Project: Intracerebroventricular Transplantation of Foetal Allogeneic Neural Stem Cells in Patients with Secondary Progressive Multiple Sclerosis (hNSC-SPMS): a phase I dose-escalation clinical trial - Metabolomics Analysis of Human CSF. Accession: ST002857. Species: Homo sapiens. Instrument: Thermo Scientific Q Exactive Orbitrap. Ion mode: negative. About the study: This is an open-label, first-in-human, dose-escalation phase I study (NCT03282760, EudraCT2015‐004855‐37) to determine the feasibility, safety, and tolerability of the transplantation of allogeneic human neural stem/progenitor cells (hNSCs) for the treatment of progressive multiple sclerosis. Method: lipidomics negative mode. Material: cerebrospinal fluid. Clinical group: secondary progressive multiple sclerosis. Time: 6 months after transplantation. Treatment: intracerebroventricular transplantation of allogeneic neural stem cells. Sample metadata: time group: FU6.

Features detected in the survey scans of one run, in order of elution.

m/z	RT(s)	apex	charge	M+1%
672.149	176	1.7e5	-	-
1115.212	176	1.4e5	-	-
998.260	177	2.0e5	1	88
165.262	177	1.5e5	-	-
475.131	177	3.9e5	1	34
822.166	177	1.9e5	1	64
659.027	177	1.6e5	1	56
785.055	177	1.4e5	-	-
283.264	179	7.7e6	1	18
224.032	179	7.4e5	-	-
732.067	179	3.4e5	-	-
365.267	179	3.0e5	-	-
533.155	179	3.0e5	-	-
641.573	179	2.5e5	1	44
417.322	179	8.3e6	1	24
403.307	179	5.7e5	1	24
158.974	179	4.3e5	-	-
877.217	179	4.0e5	1	79
393.278	179	2.7e5	-	-
894.206	179	2.7e5	1	85
867.188	179	1.9e5	1	79
226.029	179	1.5e5	-	-
685.116	180	2.8e5	1	60
641.107	180	1.5e5	1	59
449.080	180	1.5e5	-	-
595.155	181	3.5e5	1	46
655.123	181	3.0e5	1	60
253.075	181	2.8e5	-	-
536.135	181	2.5e5	-	-
521.083	181	6.8e7	1	48
445.085	181	9.9e6	1	35
449.044	181	4.9e6	1	33
611.133	181	4.5e6	1	56
581.104	181	3.2e6	1	46
491.090	181	2.4e6	1	36
525.077	181	2.3e6	1	26
647.110	181	1.8e6	1	46
377.004	181	1.3e6	1	29
1223.274	181	1.3e6	1	117
674.129	181	1.0e6	1	56
419.051	181	7.8e5	1	33
509.065	181	5.0e5	1	50
603.087	181	4.2e5	1	40
304.964	181	4.2e5	-	-
347.011	181	3.9e5	1	19
695.166	181	3.3e5	1	61
522.327	181	1.9e5	1	50
551.111	181	1.5e5	1	48
437.025	181	1.4e5	-	-
589.070	181	1.4e5	-	-
539.093	181	1.4e5	-	-
1148.279	181	1.3e5	-	-
165.040	183	3.3e7	1	4
166.039	183	3.5e6	-	-
729.179	183	2.7e6	1	69
150.008	183	1.7e6	-	-
387.098	183	1.2e6	1	26
151.005	183	1.2e6	-	-
209.067	183	9.0e5	1	8
719.150	183	8.3e5	1	51
731.067	183	5.0e5	-	-
1283.240	183	3.6e5	1	107
657.140	183	3.2e5	1	44
746.169	183	3.1e5	1	67
733.066	183	2.8e5	-	-
1357.279	183	1.8e5	1	79
746.197	183	1.6e5	-	-
403.093	183	1.5e5	1	33
718.106	183	1.5e5	1	56
671.100	184	9.1e6	1	62
707.077	184	1.3e6	1	59
581.050	184	6.1e5	1	55
734.096	184	5.4e5	1	59
717.105	184	1.6e5	-	-
755.133	184	1.6e5	-	-
1345.205	184	1.5e5	-	-
684.174	185	8.6e5	1	63
598.120	185	1.9e5	-	-
519.104	185	7.2e5	1	52
669.120	185	6.6e5	1	57
952.236	185	1.7e5	1	64
729.143	187	1.3e5	1	65
505.051	187	5.2e5	1	39
667.142	188	3.0e5	1	59
595.102	188	2.9e6	1	52
687.115	188	1.3e5	1	45
833.191	188	4.1e5	1	78
653.088	188	3.8e5	-	-
743.140	189	9.7e6	1	70
803.197	189	1.8e6	1	71
535.099	189	1.4e6	1	46
793.169	189	5.6e5	1	74
820.188	189	5.6e5	1	62
311.296	189	1.7e5	1	24
747.138	190	1.1e6	-	-
821.117	190	2.5e5	1	84
579.071	190	2.8e5	1	58
797.127	190	1.3e5	1	70
337.312	191	1.3e5	1	24
521.101	192	1.3e5	-	-
789.146	193	4.1e5	1	74
803.161	193	3.6e5	1	71
746.139	194	2.5e6	-	-
654.088	194	2.4e5	1	67
877.217	194	8.2e5	1	86
748.137	194	4.1e5	1	39
867.188	194	3.0e5	1	76
894.206	194	3.0e5	1	76
179.056	194	2.2e5	-	-
893.157	195	1.3e6	1	80
803.107	195	7.7e5	1	78
956.156	195	1.3e5	1	84
533.156	195	5.5e5	1	51
806.136	197	2.6e5	1	70
743.191	197	1.2e6	1	66
779.117	197	3.0e5	1	80
729.179	198	8.8e5	1	67
951.235	199	3.2e5	1	84
941.206	199	1.5e5	1	74
968.229	199	1.5e5	1	94
593.123	199	2.0e7	1	57
683.173	199	1.8e6	1	67
719.150	199	6.0e5	1	58
746.169	200	4.1e5	1	68
761.582	200	2.1e5	1	43
896.187	202	1.9e5	1	88
833.191	202	4.9e5	1	69
869.167	202	2.6e5	1	85
815.180	202	2.1e5	1	77
816.577	202	1.7e5	1	61
818.593	206	6.6e5	1	47
804.578	206	3.0e5	1	51
473.385	207	1.7e5	-	-
533.407	208	2.1e5	-	-
687.580	226	2.3e5	-	-
641.573	227	1.5e5	1	53
701.595	227	5.4e5	1	55
677.551	227	1.3e5	-	-
688.582	227	1.3e5	1	40
785.671	234	1.3e5	-	-
389.310	260	4.2e5	1	26
421.187	265	2.0e5	1	26
209.949	266	1.4e6	1	13
411.159	266	1.9e5	1	26
182.929	266	1.5e5	1	14
436.206	267	1.7e5	-	-
525.250	268	1.8e5	-	-
435.203	270	6.8e5	-	-
477.250	271	1.9e5	-	-
287.995	278	1.5e5	-	-
201.025	283	2.0e6	1	10
217.003	283	6.0e5	1	7
187.009	283	4.1e5	-	-
202.987	283	1.5e5	1	7
236.992	283	2.1e5	-	-
521.083	289	2.2e5	1	43
389.291	291	5.1e5	1	22
417.323	291	1.4e5	1	25
